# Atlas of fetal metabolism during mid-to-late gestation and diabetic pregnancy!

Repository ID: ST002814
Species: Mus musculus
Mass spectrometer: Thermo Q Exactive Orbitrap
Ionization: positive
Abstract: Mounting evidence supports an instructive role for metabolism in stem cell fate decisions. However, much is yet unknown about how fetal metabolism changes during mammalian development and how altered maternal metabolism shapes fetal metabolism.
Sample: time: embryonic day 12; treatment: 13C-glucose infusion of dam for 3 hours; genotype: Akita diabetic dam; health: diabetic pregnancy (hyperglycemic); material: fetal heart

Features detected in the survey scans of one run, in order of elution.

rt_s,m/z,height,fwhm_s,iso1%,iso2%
1200,180.102,4.7e3,21,-,-
1204,218.895,3.9e4,42,-,-
1204,202.918,3.1e4,31,-,-
1204,284.866,1.6e4,38,-,-
1204,242.910,1.6e4,35,-,-
1204,180.904,1.6e4,35,-,-
1204,158.922,1.5e4,38,-,-
1204,312.891,1.2e4,28,-,-
1204,266.906,9.3e3,34,-,-
1204,289.933,7.4e3,38,-,-
1204,228.909,7.4e3,21,-,-
1204,312.899,6.7e3,21,-,-
1204,392.286,5.5e3,124,-,-
1204,306.008,5.4e3,17,-,-
1204,216.924,4.7e3,14,-,-
1204,187.133,4.4e3,21,-,-
1207,212.052,2.0e4,28,-,-
1207,212.117,1.7e4,24,-,-
1207,212.075,1.6e4,28,-,-
1207,212.140,1.0e4,31,-,-
1207,308.883,8.2e3,97,-,-
1207,296.884,7.9e3,38,-,-
1207,80.050,5.7e3,45,-,-
1207,334.873,5.6e3,28,-,-
1207,356.889,5.0e3,25,-,-
1211,212.072,1.9e4,63,-,-
1211,124.040,5.5e3,41,-,-
1211,159.101,4.8e3,17,-,-
1211,422.862,4.5e3,18,-,-
1214,212.114,1.8e4,73,-,-
1214,226.179,3.8e3,28,-,-
1214,83.061,3.8e3,32,-,-
1218,343.894,5.6e3,121,-,-
1218,447.345,4.4e3,87,-,-
1218,270.180,4.0e3,45,-,-
1221,128.953,1.1e5,186,-,-
1221,168.946,5.8e4,182,-,-
1221,186.944,4.6e4,166,-,-
1221,234.917,1.4e4,125,-,-
1221,106.972,7.6e3,159,-,-
1221,274.935,6.7e3,115,-,-
1221,125.096,6.0e3,200,-,-
1221,284.920,6.0e3,152,-,-
1221,370.232,5.4e3,86,-,-
1221,198.149,5.2e3,145,-,-
1221,172.169,5.0e3,69,-,-
1221,103.087,4.3e3,42,-,-
1221,116.107,4.2e3,52,-,-
1221,92.071,3.6e3,24,-,-
1225,164.930,2.1e4,152,-,-
1225,292.907,9.5e3,145,-,-
1225,205.118,4.3e3,38,-,-
1225,421.321,3.8e3,35,-,-
1228,226.936,2.1e4,169,-,-
1228,250.933,1.3e4,163,-,-
1228,121.973,5.0e3,111,-,-
1228,536.163,4.7e3,77,-,-
1232,142.948,3.3e4,175,-,-
1232,212.010,2.4e4,31,-,-
1232,206.943,2.3e4,163,-,-
1232,184.961,1.7e4,163,-,-
1232,484.894,1.3e4,159,-,-
1232,296.917,8.9e3,129,-,-
1235,228.950,2.0e4,166,-,-
1235,162.070,8.3e3,176,-,-
1235,300.909,6.2e3,118,-,-
1235,186.911,5.8e3,108,-,-
1235,299.257,5.1e3,59,-,-
1235,224.075,4.3e3,17,-,-
1235,236.112,4.2e3,35,-,-
1235,129.066,4.1e3,35,-,-
1239,268.893,2.1e4,166,-,-
1239,124.041,6.9e3,28,-,-
1239,183.138,4.4e3,111,-,-
1242,140.971,5.1e4,163,-,-
1242,180.964,1.5e4,162,-,-
1242,212.069,1.2e4,101,-,-
1242,596.289,4.3e3,66,-,-
1246,212.178,4.2e4,49,-,-
1246,406.886,7.6e3,166,-,-
1246,380.020,4.9e3,87,-,-
1246,80.050,4.5e3,25,-,-
1246,255.231,4.0e3,31,-,-
1249,187.945,6.0e3,152,-,-
1249,156.990,4.8e3,56,-,-
1249,108.081,4.7e3,56,-,-
1249,281.970,4.6e3,31,-,-
1249,216.195,3.8e3,45,-,-
1253,212.013,4.6e4,69,-,-
1253,212.136,2.0e4,45,-,-
1253,212.050,1.9e4,35,-,-
1253,222.946,9.2e3,152,-,-
1253,278.927,8.2e3,149,-,-
1253,244.940,5.0e3,128,-,-
1253,176.128,4.7e3,117,-,-
1253,111.117,4.0e3,63,-,-
1256,264.933,9.8e3,152,-,-
1256,314.178,3.6e3,21,-,-
1260,218.948,2.8e4,172,-,-
1260,212.124,2.2e4,31,-,-
1263,212.058,5.4e4,73,-,-
1263,212.103,4.5e4,104,-,-
1263,328.909,6.7e3,149,-,-
1263,334.048,6.4e3,145,-,-
1263,223.986,5.1e3,110,-,-
1263,155.070,4.2e3,24,-,-
1263,221.074,4.2e3,42,-,-
1267,212.104,5.9e4,234,-,-
1267,259.962,5.8e3,131,-,-
1267,199.990,4.4e3,31,-,-
1270,212.175,3.6e4,21,-,-
1270,280.911,9.9e3,159,-,-
1270,384.220,5.4e3,139,-,-
1270,258.928,5.2e3,121,-,-
1270,116.107,4.8e3,34,-,-
1270,113.096,4.2e3,31,-,-
1277,212.064,3.9e4,55,-,-
1277,296.925,1.8e4,182,-,-
1277,180.086,6.0e3,163,-,-
1277,214.125,4.1e3,45,-,-
1277,128.082,4.1e3,17,-,-
1277,153.050,3.7e3,38,-,-
1280,238.898,4.2e3,52,-,-
1283,217.949,1.2e4,152,-,-
1283,137.025,4.9e3,170,-,-
1283,118.091,4.7e3,55,-,-
1287,212.131,5.3e4,48,-,-
1287,223.954,6.8e3,149,-,-
1287,201.972,5.1e3,76,-,-
1291,180.002,9.8e3,156,-,-
1291,240.918,6.2e3,142,-,-
1291,82.014,4.8e3,31,-,-
1291,316.161,3.7e3,28,-,-
1294,94.065,5.0e3,121,-,-
1294,447.345,4.7e3,28,-,-
1294,279.092,3.6e3,21,-,-
1298,212.135,2.0e4,38,-,-
1298,156.002,1.2e4,152,-,-
1298,216.048,6.9e3,152,-,-
1298,298.921,5.7e3,118,-,-
1298,138.070,4.8e3,93,-,-
1301,124.041,8.0e3,76,-,-
1301,276.053,3.9e3,24,-,-
1305,178.968,2.1e4,156,-,-
1305,281.970,4.8e3,62,-,-
1308,218.984,9.0e3,148,-,-
1308,134.081,5.8e3,221,-,-
1308,240.943,5.6e3,138,-,-
1311,215.973,3.3e4,152,-,-
1311,212.114,1.9e4,69,-,-
1311,212.072,1.8e4,25,-,-
1311,140.997,1.7e4,207,-,-
1311,199.980,7.3e3,149,-,-
1311,359.921,6.0e3,145,-,-
1311,217.007,6.0e3,138,-,-
1311,274.905,5.4e3,79,-,-
1311,197.153,5.2e3,121,-,-
1311,129.066,4.7e3,93,-,-
1315,212.059,5.9e4,28,-,-
1315,135.066,3.1e4,226,-,-
1315,212.118,1.9e4,38,-,-
1315,198.961,1.3e4,159,-,-
1315,118.006,9.6e3,156,-,-
1315,306.928,8.9e3,159,-,-
1315,145.097,6.5e3,170,-,-
1315,137.081,5.5e3,156,-,-
1315,124.004,5.3e3,142,-,-
1318,179.010,7.5e3,155,-,-
1318,221.017,7.3e3,149,-,-
1318,102.013,6.2e3,183,-,-
1318,224.941,6.1e3,134,-,-
1318,341.937,5.7e3,114,-,-
1318,115.095,5.7e3,187,-,-
1318,110.060,5.0e3,156,-,-
1318,274.959,4.4e3,107,-,-
1322,139.018,1.9e5,179,4,-
1322,164.067,1.4e5,186,5,-
1322,143.039,1.2e5,251,5,-
1322,119.040,1.1e5,196,-,-
1322,123.040,7.7e4,183,13,17
1322,197.016,6.5e4,179,-,-
1322,182.023,6.1e4,221,-,-
1322,137.984,6.1e4,169,-,-
1322,180.044,4.9e4,190,-,-
1322,212.178,4.7e4,48,-,-
1322,142.005,4.6e4,163,-,-
1322,97.992,4.3e4,183,-,-
1322,219.982,3.7e4,179,-,-
1322,195.982,3.7e4,169,-,-
1322,273.959,3.5e4,172,-,-
1322,199.996,2.7e4,162,-,-
1322,173.017,2.5e4,155,-,-
1322,198.001,2.3e4,192,-,-
1322,212.009,2.0e4,35,-,-
1322,212.075,1.9e4,55,-,-
1322,174.001,1.9e4,162,-,-
1322,163.033,1.9e4,162,-,-
1322,163.029,1.7e4,221,-,-
1322,250.994,1.7e4,168,-,-
1322,157.028,1.6e4,173,-,-
